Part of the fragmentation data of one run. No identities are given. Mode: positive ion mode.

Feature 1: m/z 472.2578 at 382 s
m/z | intensità
---: | ---:
140.0661 | 365
251.1362 | 323
253.1149 | 294
256.0952 | 388
269.1460 | 302
271.1279 | 223
279.1327 | 218
284.0893 | 500
285.0934 | 150
289.1897 | 157
297.1432 | 628
299.1936 | 231
308.0905 | 171
315.1542 | 999
316.1573 | 201
326.1015 | 287
347.1962 | 179
364.2215 | 200

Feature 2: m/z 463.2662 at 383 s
m/z | intensità
---: | ---:
180.0968 | 309
184.0926 | 326
194.1130 | 274
215.1356 | 258
222.1086 | 311
234.1444 | 343
247.1413 | 267
255.1310 | 376
273.1197 | 322
293.1477 | 999
305.1481 | 259
311.1606 | 407
374.2072 | 312
419.2191 | 836
420.2216 | 260
427.2440 | 389
445.2551 | 330
447.2151 | 850

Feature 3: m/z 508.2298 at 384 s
m/z | intensità
---: | ---:
154.1180 | 356
170.1136 | 70
171.1450 | 999
172.1285 | 82
202.9522 | 63
213.1194 | 309
215.9742 | 108
268.2978 | 102
289.1879 | 81
315.1544 | 109
323.2318 | 230
325.2461 | 261
331.1280 | 88
337.2085 | 122
339.1708 | 70
341.2412 | 171
349.1368 | 69
506.5303 | 94

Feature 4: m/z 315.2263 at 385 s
m/z | intensità
---: | ---:
154.1540 | 629
155.1570 | 68
156.1331 | 114
170.1484 | 43
171.0713 | 53
184.1298 | 35
200.1603 | 999
201.1635 | 138
212.1407 | 26

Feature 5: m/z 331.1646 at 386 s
m/z | intensità
---: | ---:
120.0762 | 222
138.0865 | 135
157.0710 | 65
166.8958 | 181
170.1129 | 58
172.1101 | 98
174.0637 | 91
186.0871 | 999
187.0907 | 69
192.0722 | 64
195.1335 | 60
202.0566 | 62
203.0776 | 78
204.0990 | 67
234.1466 | 82
245.2006 | 57
263.2459 | 139
271.1424 | 74

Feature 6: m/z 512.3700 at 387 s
m/z | intensità
---: | ---:
154.1175 | 444
155.1014 | 24
155.1214 | 50
170.1128 | 27
171.1445 | 999
172.1292 | 51
172.1468 | 111
185.1601 | 29
257.1472 | 34
305.2213 | 57
306.2054 | 33
308.2200 | 48
323.2318 | 177
324.2326 | 34
325.2470 | 189
326.2501 | 61
341.2426 | 119
342.2447 | 25

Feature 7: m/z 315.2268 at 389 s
m/z | intensità
---: | ---:
154.1171 | 22
154.1539 | 571
155.1378 | 69
155.1568 | 34
156.1328 | 123
170.1128 | 24
170.1485 | 62
172.1281 | 44
184.1303 | 94
192.0630 | 22
197.0218 | 21
198.1234 | 84
200.1604 | 999
201.1635 | 145
212.1973 | 370
213.2003 | 75
220.1284 | 28

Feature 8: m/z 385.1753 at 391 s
m/z | intensità
---: | ---:
154.1540 | 29
164.0524 | 68
165.0607 | 60
184.0919 | 32
190.0821 | 26
194.1131 | 23
198.1093 | 24
208.0940 | 21
222.0597 | 49
251.1358 | 22
261.1214 | 129
262.1268 | 23
279.1318 | 999
280.1349 | 123
281.1361 | 35
308.2929 | 25
357.1803 | 44
385.1765 | 53

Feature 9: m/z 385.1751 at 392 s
m/z | intensità
---: | ---:
140.1377 | 25
155.1015 | 31
164.0533 | 70
165.0613 | 45
205.1289 | 26
222.0589 | 55
226.0829 | 42
240.1191 | 32
250.1274 | 28
251.1361 | 33
261.1204 | 142
262.1236 | 28
279.1316 | 999
280.1349 | 161
281.1378 | 30
308.2937 | 37
357.1784 | 27
385.1760 | 69

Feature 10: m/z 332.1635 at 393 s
m/z | intensità
---: | ---:
152.8811 | 40
164.0653 | 43
166.8960 | 154
167.0570 | 37
167.8957 | 37
172.0722 | 61
184.9063 | 62
186.0877 | 37
188.1404 | 42
195.0559 | 40
197.0582 | 37
216.0684 | 39
219.1710 | 44
232.1083 | 999
233.1124 | 152
234.1462 | 52
275.1006 | 41
332.1631 | 313

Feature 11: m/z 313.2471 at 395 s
m/z | intensità
---: | ---:
144.0970 | 21
154.1540 | 539
155.1572 | 54
156.0966 | 28
156.1340 | 24
200.1603 | 999
201.1633 | 135
211.0464 | 27
249.0635 | 21
267.0750 | 48
277.0582 | 32

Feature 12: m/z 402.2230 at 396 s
m/z | intensità
---: | ---:
169.1290 | 160
197.1239 | 999
198.1266 | 115
210.1083 | 115
211.1399 | 303
212.1123 | 137
213.1202 | 120
228.1355 | 177
243.1303 | 800
244.1332 | 166
244.1517 | 336
257.1480 | 319
263.0792 | 601
264.0807 | 132
281.0902 | 184
291.0753 | 155
309.0877 | 232
371.2047 | 285

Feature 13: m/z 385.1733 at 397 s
m/z | intensità
---: | ---:
140.1374 | 45
164.0530 | 64
170.1133 | 44
171.9460 | 41
182.0926 | 45
194.1133 | 41
222.0599 | 38
226.1011 | 40
239.2075 | 54
240.1194 | 61
251.1356 | 74
252.1335 | 33
261.1204 | 137
279.1317 | 999
280.1358 | 216
308.2916 | 35
357.1828 | 44
385.1771 | 54

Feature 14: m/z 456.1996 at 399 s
m/z | intensità
---: | ---:
182.0914 | 157
185.0883 | 183
198.0717 | 568
198.1448 | 999
208.0933 | 157
213.0462 | 176
226.1052 | 174
242.1150 | 179
280.1323 | 175
297.1417 | 205
309.0851 | 302
323.1709 | 216
333.1815 | 251
339.1727 | 193
373.1976 | 186
410.2044 | 159
453.2401 | 509
454.2427 | 340

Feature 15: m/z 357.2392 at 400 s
m/z | intensità
---: | ---:
152.1029 | 181
154.1547 | 193
156.0968 | 150
162.0865 | 179
166.0447 | 146
169.0132 | 141
170.1122 | 174
173.9243 | 128
194.1124 | 153
198.1439 | 212
223.1032 | 144
227.1132 | 126
229.1474 | 154
236.1136 | 163
251.0717 | 127
256.2237 | 180
266.1731 | 999
355.1649 | 167

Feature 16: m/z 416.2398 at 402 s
m/z | intensità
---: | ---:
158.1126 | 95
167.1132 | 254
169.1286 | 85
174.1234 | 58
183.1441 | 140
195.1083 | 48
211.1402 | 396
213.1195 | 291
215.1353 | 77
221.1241 | 54
226.1397 | 59
226.1775 | 53
257.1470 | 999
258.1492 | 113
271.1204 | 45
285.1242 | 39
313.1182 | 93
326.2079 | 46

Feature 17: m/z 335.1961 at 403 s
m/z | intensità
---: | ---:
148.1069 | 315
155.0550 | 274
178.1180 | 261
221.1253 | 275
235.1404 | 413
244.1086 | 289
245.1059 | 851
246.0867 | 248
261.1002 | 620
261.1945 | 313
279.1337 | 356
280.2627 | 274
289.1311 | 767
290.1352 | 258
297.2881 | 423
307.1993 | 999
333.1224 | 866
335.1984 | 335

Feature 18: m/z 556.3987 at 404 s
m/z | intensità
---: | ---:
154.1173 | 640
170.1134 | 77
171.1447 | 999
172.1280 | 67
172.1472 | 79
182.1501 | 113
199.1759 | 175
305.2222 | 68
323.2316 | 216
325.2459 | 136
333.2524 | 256
337.1728 | 68
341.2440 | 209
351.2629 | 222
352.2633 | 123
369.2746 | 203
552.3077 | 79
553.3121 | 98

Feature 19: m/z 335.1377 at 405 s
m/z | intensità
---: | ---:
174.1230 | 246
206.0926 | 210
218.0919 | 143
220.1292 | 447
235.1410 | 154
244.1089 | 608
245.1040 | 428
246.0881 | 282
256.1089 | 169
257.1055 | 169
260.1055 | 172
261.0998 | 999
262.1018 | 186
271.1215 | 181
273.1353 | 208
289.1311 | 389
307.2004 | 342
333.1224 | 747

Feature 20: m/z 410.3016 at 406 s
m/z | intensità
---: | ---:
138.1222 | 567
139.1264 | 60
154.1535 | 451
155.1582 | 37
174.0503 | 104
182.1118 | 58
200.1599 | 39
234.1469 | 89
251.2092 | 489
252.2119 | 95
253.1544 | 43
267.2419 | 50
292.1060 | 65
297.2162 | 54
313.2472 | 999
314.2496 | 173
364.1279 | 34
410.3025 | 335

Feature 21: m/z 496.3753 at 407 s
m/z | intensità
---: | ---:
154.1176 | 472
155.1227 | 46
171.1445 | 999
172.1483 | 77
194.1107 | 50
239.1385 | 35
253.1163 | 38
255.1293 | 45
261.1228 | 46
307.2365 | 39
308.2202 | 122
309.1770 | 36
325.2469 | 254
326.2534 | 40
335.1610 | 40
339.1708 | 39
349.1759 | 39
494.2636 | 45

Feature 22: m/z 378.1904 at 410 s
m/z | intensità
---: | ---:
174.0868 | 135
190.0824 | 157
202.0818 | 168
220.0927 | 447
220.1298 | 178
222.1089 | 131
270.2396 | 447
271.1186 | 122
273.1575 | 163
286.1418 | 679
287.1440 | 120
295.1922 | 132
300.1584 | 245
301.1596 | 124
329.1840 | 144
363.1898 | 725
364.1952 | 125
376.2011 | 999

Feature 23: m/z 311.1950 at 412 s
m/z | intensità
---: | ---:
124.0333 | 65
124.1073 | 79
133.0966 | 65
142.1159 | 60
152.1019 | 999
153.1062 | 95
154.1166 | 91
154.1543 | 230
159.1103 | 47
170.1138 | 80
177.1225 | 46
179.1027 | 47
180.0968 | 65
182.0931 | 45
193.0913 | 56
198.1081 | 73
200.1604 | 515
251.0676 | 78

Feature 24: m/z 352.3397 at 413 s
m/z | intensità
---: | ---:
120.0762 | 999
131.0813 | 181
133.0259 | 140
137.0654 | 582
140.0665 | 241
166.0809 | 153
176.1012 | 181
178.0814 | 193
188.1029 | 161
190.1180 | 697
191.1148 | 691
197.0772 | 305
205.1298 | 935
208.1302 | 306
211.0462 | 267
226.0831 | 246
227.1971 | 192
333.1432 | 161

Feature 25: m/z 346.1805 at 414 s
m/z | intensità
---: | ---:
112.0696 | 120
120.0754 | 999
137.0659 | 374
147.1099 | 159
155.1013 | 341
156.0980 | 121
172.1294 | 178
176.9271 | 139
186.0856 | 191
190.1184 | 386
191.1151 | 222
204.9311 | 213
205.1304 | 685
232.1087 | 538
233.1138 | 195
234.1133 | 182
240.2294 | 310
346.1790 | 190

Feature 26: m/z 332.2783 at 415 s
m/z | intensità
---: | ---:
109.0954 | 353
121.0959 | 622
123.0756 | 352
133.0953 | 415
139.1056 | 521
140.1381 | 372
145.0969 | 482
149.1286 | 342
155.1014 | 999
157.0931 | 363
163.1070 | 425
167.1384 | 420
169.1180 | 875
174.1222 | 448
186.1441 | 952
233.2235 | 512
243.2086 | 602
261.2175 | 373

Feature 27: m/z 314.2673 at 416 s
m/z | intensità
---: | ---:
120.0785 | 363
121.0947 | 327
150.0504 | 305
152.1024 | 487
154.1528 | 999
155.1048 | 643
159.1109 | 338
171.1109 | 305
173.0679 | 425
182.0873 | 320
200.1124 | 389
200.1616 | 876
212.1973 | 320
233.8520 | 338
234.0112 | 309
256.2608 | 588
259.2050 | 301
298.1411 | 312

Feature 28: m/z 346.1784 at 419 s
m/z | intensità
---: | ---:
120.0759 | 46
140.1374 | 21
152.1020 | 119
155.1012 | 44
172.8579 | 22
179.1009 | 24
186.0871 | 152
186.1451 | 31
194.9360 | 29
203.0768 | 23
204.9327 | 55
213.0983 | 24
227.1995 | 24
232.1088 | 985
233.1122 | 144
240.2297 | 45
259.1428 | 29
346.1795 | 999

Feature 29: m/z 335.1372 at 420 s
m/z | intensità
---: | ---:
140.1379 | 586
174.1228 | 298
182.0795 | 483
186.1448 | 877
192.1344 | 394
195.0870 | 310
235.0828 | 315
244.1088 | 500
245.1062 | 948
256.1097 | 850
261.1015 | 350
271.1216 | 305
273.1362 | 535
289.1318 | 546
293.1285 | 388
307.2001 | 305
321.1221 | 999
333.1234 | 289

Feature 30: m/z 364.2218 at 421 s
m/z | intensità
---: | ---:
148.1065 | 195
178.1161 | 129
180.0776 | 146
194.1113 | 264
202.0656 | 164
202.0835 | 170
205.1298 | 330
216.0621 | 141
220.0911 | 138
222.0596 | 165
222.1096 | 184
232.0931 | 165
249.0874 | 131
251.1356 | 999
259.1414 | 164
280.1498 | 251
308.2934 | 172
344.2766 | 205

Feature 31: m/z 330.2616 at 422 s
m/z | intensità
---: | ---:
123.0730 | 312
125.0900 | 385
135.1111 | 355
139.1076 | 364
140.1381 | 398
147.1125 | 332
149.0911 | 615
151.0697 | 385
151.1086 | 355
153.1214 | 328
154.1187 | 314
155.1026 | 371
164.8688 | 510
170.1124 | 999
172.0343 | 405
218.1146 | 480
278.2209 | 316
284.1255 | 364

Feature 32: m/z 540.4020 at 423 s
m/z | intensità
---: | ---:
154.1179 | 388
155.1202 | 96
170.1128 | 82
171.1446 | 999
172.1462 | 130
182.1492 | 91
199.1780 | 100
230.2444 | 67
250.1411 | 67
306.2060 | 69
323.2317 | 75
324.2124 | 66
325.2452 | 106
333.2510 | 70
341.2438 | 82
351.2637 | 132
353.2791 | 114
369.2723 | 63

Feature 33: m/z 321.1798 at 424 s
m/z | intensità
---: | ---:
180.1335 | 87
219.1697 | 65
233.0895 | 55
260.0922 | 49
274.1409 | 82
275.1157 | 82
276.1231 | 80
279.1302 | 88
286.1416 | 27
289.1324 | 42
289.1783 | 27
291.1935 | 30
293.1837 | 36
318.1311 | 31
318.2375 | 36
318.2805 | 33
318.2971 | 34
321.1792 | 999

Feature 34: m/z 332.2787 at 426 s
m/z | intensità
---: | ---:
121.0955 | 500
125.0903 | 234
135.1116 | 428
139.1065 | 310
140.1382 | 230
149.1271 | 348
155.1014 | 858
163.1066 | 234
167.1376 | 252
173.1281 | 251
178.1174 | 295
183.1337 | 241
186.1447 | 939
219.2061 | 227
243.2076 | 413
245.1046 | 999
261.2193 | 429
317.1269 | 332

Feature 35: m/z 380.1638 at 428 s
m/z | intensità
---: | ---:
120.0754 | 118
131.0424 | 57
138.0502 | 67
140.1370 | 77
182.1493 | 73
190.0822 | 140
191.1128 | 50
194.1128 | 157
208.1276 | 49
210.1794 | 68
226.0498 | 58
226.1396 | 228
232.1084 | 849
233.1133 | 112
234.1136 | 48
321.2502 | 45
377.2087 | 60
380.1636 | 999

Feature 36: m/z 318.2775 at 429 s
m/z | intensità
---: | ---:
165.0610 | 24
203.1391 | 134
204.1422 | 21
219.1706 | 999
220.1737 | 189
247.1769 | 24
261.1211 | 24
279.1320 | 57
293.1834 | 39

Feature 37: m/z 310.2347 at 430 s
m/z | intensità
---: | ---:
121.0957 | 645
133.0951 | 799
139.0689 | 413
143.0812 | 409
149.0922 | 724
152.0661 | 999
153.0681 | 417
159.1120 | 409
164.8670 | 846
168.8631 | 551
173.1259 | 511
209.1039 | 417
210.0757 | 763
233.0912 | 417
237.8755 | 460
250.0707 | 917
275.1956 | 814
293.1278 | 433

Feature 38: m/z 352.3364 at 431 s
m/z | intensità
---: | ---:
159.0767 | 139
163.0843 | 154
165.0609 | 156
178.1169 | 176
189.1222 | 158
192.1328 | 165
205.1279 | 164
207.1081 | 477
210.1451 | 141
254.1147 | 156
275.1974 | 227
292.1069 | 159
293.2113 | 300
295.1070 | 158
313.1161 | 999
321.2222 | 288
327.1690 | 883
335.1374 | 348

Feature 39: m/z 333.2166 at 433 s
m/z | intensità
---: | ---:
120.0763 | 111
140.1386 | 443
141.1410 | 97
148.1072 | 331
155.1008 | 107
166.1177 | 95
176.1017 | 181
178.1168 | 124
186.1441 | 999
187.1475 | 158
221.1244 | 157
235.1409 | 131
243.2097 | 94
251.2330 | 119
261.1945 | 156
279.1316 | 98
307.1999 | 603
308.2036 | 107

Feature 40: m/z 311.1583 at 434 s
m/z | intensità
---: | ---:
165.1331 | 125
169.1177 | 168
200.1605 | 383
247.2035 | 128
261.2189 | 213
262.1191 | 139
275.1992 | 295
276.2000 | 110
277.2136 | 427
279.2300 | 373
283.1994 | 999
284.2037 | 189
292.2253 | 120
293.2090 | 453
294.2404 | 130
295.2243 | 136
296.2558 | 116
308.2198 | 160

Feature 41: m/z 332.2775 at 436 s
m/z | intensità
---: | ---:
121.0976 | 159
135.1118 | 198
140.1384 | 190
148.1071 | 368
155.1012 | 152
165.0605 | 186
166.1175 | 156
175.1180 | 162
176.1033 | 172
186.1443 | 518
221.1251 | 198
227.1963 | 751
228.2015 | 160
235.1412 | 184
243.2072 | 149
251.2347 | 200
279.1319 | 178
307.2002 | 999

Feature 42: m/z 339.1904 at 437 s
m/z | intensità
---: | ---:
138.0492 | 558
138.0851 | 175
148.1059 | 158
152.1028 | 229
165.0607 | 146
166.1183 | 243
175.1173 | 177
180.0974 | 359
221.1248 | 147
222.1278 | 142
240.2295 | 999
279.0740 | 247
280.1321 | 143
307.1994 | 438
308.2035 | 394
308.2944 | 337
335.1958 | 171
336.1976 | 241

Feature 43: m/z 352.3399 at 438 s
m/z | intensità
---: | ---:
119.0824 | 250
155.1015 | 325
162.0859 | 271
165.0612 | 691
186.0873 | 291
200.1028 | 260
207.1093 | 426
222.1087 | 305
228.0981 | 290
246.1105 | 196
250.1408 | 227
275.1974 | 197
281.1615 | 388
293.2062 | 211
295.1054 | 340
304.1884 | 203
313.1183 | 351
327.1675 | 999

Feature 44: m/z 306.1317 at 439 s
m/z | intensità
---: | ---:
119.0675 | 140
120.0747 | 216
131.0437 | 148
141.0646 | 160
144.0747 | 233
151.1175 | 274
158.0913 | 999
159.0953 | 160
172.8571 | 137
182.0924 | 150
186.0876 | 766
200.1027 | 899
204.0985 | 165
204.9330 | 176
210.0870 | 291
213.0518 | 150
228.0985 | 523
283.2009 | 166

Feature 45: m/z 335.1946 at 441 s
m/z | intensità
---: | ---:
138.0500 | 315
148.1073 | 236
152.1016 | 142
165.0602 | 122
166.1166 | 122
176.1025 | 181
178.1164 | 118
193.1282 | 101
194.1128 | 194
221.1253 | 252
227.1970 | 99
235.1425 | 164
261.1931 | 227
279.1331 | 164
295.2352 | 164
307.1994 | 999
308.2037 | 218
335.1942 | 522

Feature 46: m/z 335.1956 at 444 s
m/z | intensità
---: | ---:
148.1060 | 385
165.0609 | 174
166.1179 | 258
175.1181 | 209
178.1176 | 202
188.1383 | 252
193.1296 | 170
194.1137 | 174
221.1259 | 264
234.1454 | 405
235.1420 | 222
236.1356 | 145
261.1944 | 164
279.1317 | 270
290.1833 | 148
307.1999 | 999
308.2026 | 355
335.1957 | 405

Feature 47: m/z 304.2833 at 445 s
m/z | intensità
---: | ---:
140.9825 | 262
141.9883 | 277
153.9902 | 285
157.0962 | 326
158.9250 | 335
160.9053 | 268
172.8586 | 582
173.8655 | 495
176.0138 | 271
176.9346 | 367
178.9186 | 265
193.1189 | 282
194.9369 | 999
200.1026 | 408
200.8620 | 323
212.0847 | 285
228.1365 | 282
278.1732 | 542

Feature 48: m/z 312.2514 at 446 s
m/z | intensità
---: | ---:
111.0751 | 137
121.0956 | 151
140.1381 | 381
144.0953 | 164
147.1112 | 191
154.1541 | 906
155.1001 | 149
167.1485 | 341
170.1127 | 147
175.1438 | 150
179.1396 | 163
187.1423 | 156
200.1611 | 999
201.1635 | 250
247.2038 | 225
261.2170 | 172
277.2146 | 200
293.2103 | 131

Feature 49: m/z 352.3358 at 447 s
m/z | intensità
---: | ---:
121.0964 | 514
137.0911 | 561
148.1083 | 498
154.9977 | 529
162.0872 | 633
174.1230 | 888
176.1020 | 836
178.1188 | 426
191.1141 | 454
225.0402 | 677
237.1195 | 669
238.1221 | 541
245.1006 | 414
275.1985 | 557
291.2412 | 617
304.2008 | 736
309.2517 | 999
350.2296 | 442

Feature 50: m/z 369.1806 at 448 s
m/z | intensità
---: | ---:
148.1071 | 118
165.0615 | 156
166.1164 | 104
176.1037 | 338
193.1278 | 114
200.2337 | 217
221.1243 | 441
222.1235 | 262
228.0965 | 130
253.9972 | 144
268.1307 | 158
268.2603 | 181
269.1280 | 104
295.1785 | 124
313.1172 | 248
341.1852 | 999
342.1872 | 169
369.1803 | 754

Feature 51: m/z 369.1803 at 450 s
m/z | intensità
---: | ---:
148.1066 | 176
165.0623 | 221
180.0962 | 114
194.1124 | 117
214.0827 | 105
221.1242 | 657
222.0586 | 142
222.1247 | 166
232.1187 | 75
265.1317 | 100
268.1288 | 83
268.2616 | 134
269.1277 | 121
295.1805 | 117
313.1160 | 296
341.1851 | 999
342.1877 | 269
369.1799 | 689

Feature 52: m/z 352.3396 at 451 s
m/z | intensità
---: | ---:
135.0747 | 279
136.0697 | 281
154.1168 | 460
155.1016 | 291
182.1130 | 955
192.1338 | 413
194.1130 | 762
219.1080 | 333
225.0417 | 441
227.1965 | 439
250.1393 | 999
250.1773 | 802
263.2099 | 286
275.1984 | 621
291.2412 | 809
291.2782 | 293
309.2517 | 776
350.2272 | 333

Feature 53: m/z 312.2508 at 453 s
m/z | intensità
---: | ---:
119.0806 | 457
133.0952 | 608
135.1107 | 596
140.1382 | 552
145.0970 | 379
151.1067 | 999
153.1320 | 481
155.1019 | 635
159.1120 | 452
161.1275 | 357
170.1109 | 394
200.1602 | 591
202.1037 | 350
250.8972 | 374
252.1332 | 420
256.2625 | 377
277.2140 | 547
285.2149 | 389

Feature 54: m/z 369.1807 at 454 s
m/z | intensità
---: | ---:
148.1076 | 143
164.0533 | 115
182.0919 | 118
192.1348 | 110
193.1295 | 191
221.1244 | 749
222.0600 | 359
224.1606 | 112
227.1145 | 122
250.1265 | 173
268.2630 | 179
269.1266 | 260
278.1230 | 120
295.1775 | 185
313.1171 | 191
341.1847 | 999
342.1889 | 254
369.1794 | 737

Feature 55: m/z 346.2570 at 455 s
m/z | intensità
---: | ---:
119.0804 | 71
120.0757 | 60
121.0951 | 59
135.1125 | 69
137.0909 | 59
154.1541 | 447
155.1007 | 171
161.1280 | 68
163.1056 | 82
172.8575 | 167
183.1706 | 57
190.8685 | 81
200.1602 | 999
201.1632 | 112
227.1960 | 184
240.2297 | 518
241.2319 | 77
308.2918 | 84

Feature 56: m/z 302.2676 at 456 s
m/z | intensità
---: | ---:
140.9816 | 57
148.9307 | 70
172.8563 | 154
176.9249 | 77
180.8631 | 74
184.0728 | 96
190.8679 | 60
200.8646 | 95
208.0568 | 62
210.0767 | 60
224.2342 | 106
241.2128 | 999
242.2164 | 67
256.2609 | 271
257.2639 | 62
258.2659 | 63
284.2562 | 67
302.2666 | 133

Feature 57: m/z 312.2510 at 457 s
m/z | intensità
---: | ---:
121.0972 | 146
123.1113 | 137
133.0974 | 148
135.1107 | 156
137.0910 | 141
140.1385 | 153
149.0909 | 210
151.1065 | 284
161.1283 | 203
165.1227 | 999
172.1275 | 130
179.1375 | 291
181.1165 | 106
182.1478 | 108
247.2016 | 167
252.1360 | 184
277.2160 | 264
293.2090 | 174

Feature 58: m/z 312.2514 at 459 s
m/z | intensità
---: | ---:
119.0812 | 135
121.0962 | 162
125.0905 | 150
133.0953 | 195
135.1114 | 170
137.0911 | 132
149.0908 | 203
149.1267 | 133
151.1073 | 180
155.1021 | 136
165.1225 | 999
166.1261 | 189
179.1379 | 222
181.1173 | 179
259.2037 | 118
277.2136 | 319
278.2181 | 124
295.2235 | 117

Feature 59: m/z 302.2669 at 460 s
m/z | intensità
---: | ---:
146.1047 | 492
148.9288 | 428
158.9260 | 446
164.9149 | 558
170.0065 | 409
178.9174 | 409
180.8625 | 474
182.0190 | 479
189.8606 | 479
190.8669 | 948
194.9363 | 460
200.8620 | 553
202.8674 | 469
204.9318 | 679
224.2320 | 799
227.1960 | 739
241.2148 | 892
256.2599 | 999

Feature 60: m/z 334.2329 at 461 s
m/z | intensità
---: | ---:
140.1368 | 101
148.1064 | 155
156.1050 | 129
164.0535 | 165
164.8680 | 122
165.0604 | 270
174.1226 | 139
187.1181 | 95
188.1381 | 88
204.0729 | 167
221.1235 | 91
233.1248 | 91
234.1428 | 124
261.1209 | 313
279.1319 | 999
280.1349 | 146
307.2001 | 262
334.2358 | 112

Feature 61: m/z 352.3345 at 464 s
m/z | intensità
---: | ---:
127.0875 | 52
166.1175 | 89
194.1134 | 632
195.1169 | 82
241.2319 | 83
259.2425 | 56
275.1971 | 63
279.2057 | 68
292.2250 | 166
293.2086 | 97
309.2953 | 63
311.3113 | 999
312.3142 | 264
325.2106 | 103
329.3216 | 903
330.3236 | 227
350.2291 | 237
352.3382 | 359

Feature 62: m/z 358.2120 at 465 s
m/z | intensità
---: | ---:
170.1134 | 50
172.1284 | 79
186.1440 | 68
261.2192 | 99
275.1981 | 90
277.2145 | 91
278.2456 | 72
279.2300 | 229
292.2245 | 164
293.2104 | 86
294.2411 | 61
295.2242 | 51
296.2564 | 203
310.2360 | 52
327.1688 | 63
331.2018 | 55
355.1644 | 999
356.1678 | 285

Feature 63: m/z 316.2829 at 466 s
m/z | intensità
---: | ---:
119.0804 | 474
121.0966 | 307
127.1059 | 226
133.0957 | 607
147.1112 | 323
149.1280 | 360
151.1066 | 272
154.1549 | 778
161.1275 | 557
165.1212 | 433
179.1388 | 901
180.1417 | 556
200.1599 | 999
217.1892 | 350
219.1702 | 939
220.1735 | 235
255.2310 | 398
256.2606 | 886

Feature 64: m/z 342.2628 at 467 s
m/z | intensità
---: | ---:
123.1115 | 136
141.0857 | 216
149.0917 | 177
149.1273 | 258
151.1075 | 200
152.1012 | 183
155.1020 | 282
163.1067 | 182
165.1239 | 199
172.1276 | 227
175.1436 | 145
177.1239 | 185
179.1370 | 162
183.1333 | 170
185.8887 | 135
240.2289 | 999
241.2319 | 254
280.2627 | 155

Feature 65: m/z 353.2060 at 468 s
m/z | intensità
---: | ---:
133.0955 | 505
138.0490 | 456
138.1227 | 689
140.9816 | 244
152.0648 | 299
152.1025 | 484
154.1183 | 221
161.0907 | 221
165.1328 | 999
166.1176 | 903
194.1127 | 914
195.1340 | 218
196.1292 | 310
227.1955 | 225
275.1989 | 489
293.2084 | 428
327.1708 | 263
331.1999 | 736

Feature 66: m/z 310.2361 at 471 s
m/z | intensità
---: | ---:
119.0803 | 390
121.0943 | 225
133.0959 | 387
135.0752 | 230
135.1107 | 266
151.1062 | 406
154.1545 | 696
155.1026 | 299
161.0904 | 268
163.1057 | 223
169.1179 | 314
179.1388 | 621
195.1335 | 535
200.1605 | 758
247.2019 | 419
248.2043 | 250
275.1982 | 999
277.2115 | 254

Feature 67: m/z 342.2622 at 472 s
m/z | intensità
---: | ---:
121.0964 | 361
125.0907 | 492
133.0952 | 229
137.0908 | 459
147.1111 | 267
151.1058 | 210
154.1194 | 294
155.1005 | 611
163.1070 | 314
173.1281 | 238
177.1594 | 253
191.1000 | 225
240.1339 | 244
240.2288 | 999
241.2316 | 286
243.2073 | 229
286.1419 | 259
340.3572 | 399

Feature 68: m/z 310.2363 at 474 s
m/z | intensità
---: | ---:
135.1116 | 199
149.0919 | 230
151.1069 | 161
155.1017 | 367
159.1119 | 208
163.1074 | 213
165.1223 | 199
169.1184 | 273
172.1284 | 155
179.1382 | 194
181.1180 | 192
191.1021 | 257
195.1344 | 311
200.1603 | 192
209.1132 | 999
247.2036 | 219
275.1996 | 291
293.2103 | 296

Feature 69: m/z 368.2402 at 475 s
m/z | intensità
---: | ---:
164.0530 | 216
178.0692 | 148
182.0923 | 229
194.0642 | 198
200.1031 | 110
210.0870 | 234
222.0601 | 999
223.0621 | 120
233.1245 | 159
250.1277 | 625
255.1105 | 249
261.1215 | 184
268.2622 | 117
278.1245 | 378
295.1782 | 151
308.2922 | 175
341.1848 | 816
342.1883 | 136

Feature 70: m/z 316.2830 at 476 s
m/z | intensità
---: | ---:
121.0967 | 24
135.1111 | 23
147.1104 | 24
155.1021 | 22
219.1704 | 43
255.2292 | 999
256.2333 | 150
257.2369 | 23

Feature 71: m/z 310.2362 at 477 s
m/z | intensità
---: | ---:
119.0800 | 534
121.0955 | 480
133.0961 | 905
137.0900 | 737
147.1104 | 503
149.0914 | 418
151.1067 | 415
155.1019 | 365
165.1230 | 407
167.1381 | 454
169.1181 | 403
179.1391 | 681
193.1539 | 999
231.2072 | 460
249.2166 | 438
275.1995 | 560
277.2175 | 364
293.2085 | 889

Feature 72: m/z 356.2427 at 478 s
m/z | intensità
---: | ---:
121.0968 | 270
131.0792 | 228
135.0754 | 231
135.1117 | 254
137.0912 | 334
140.1377 | 319
149.0909 | 214
155.1011 | 809
163.1077 | 341
169.0148 | 250
169.1173 | 654
247.2037 | 375
255.2301 | 999
256.2359 | 282
258.0833 | 319
265.2138 | 268
275.1984 | 424
293.2081 | 511

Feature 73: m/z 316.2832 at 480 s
m/z | intensità
---: | ---:
119.0810 | 77
121.0965 | 117
123.1109 | 68
133.0958 | 96
135.1115 | 55
137.1268 | 70
147.1113 | 130
149.1281 | 45
151.1065 | 54
155.1014 | 87
155.1380 | 52
161.1268 | 114
181.1545 | 55
189.1594 | 46
219.1701 | 71
245.2237 | 89
255.2293 | 999
256.2327 | 270

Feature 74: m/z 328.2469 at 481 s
m/z | intensità
---: | ---:
123.0751 | 212
125.0905 | 161
135.1113 | 557
145.0955 | 188
147.1126 | 166
149.0915 | 202
151.1069 | 299
153.1226 | 631
154.1538 | 157
161.1281 | 180
163.1068 | 319
165.1225 | 999
166.1260 | 179
179.1383 | 231
181.1172 | 902
193.1542 | 177
249.2182 | 170
277.2139 | 433

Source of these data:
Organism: Aspergillus oryzae
Acquired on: impact II
Study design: Aspergillus oryzae RIB40 was cultured in three different media (YPD, AF6 and EG:JM) and profiled by LC-MS/MS. The design allows comparison of metabolite profiles across growth media.
Medium: YPD
Strain: RIB40
Project: Aspergillus oryzae RIB40 in different media
Tags: Aspergillus oryzae RIB40, Aspergillus
Repository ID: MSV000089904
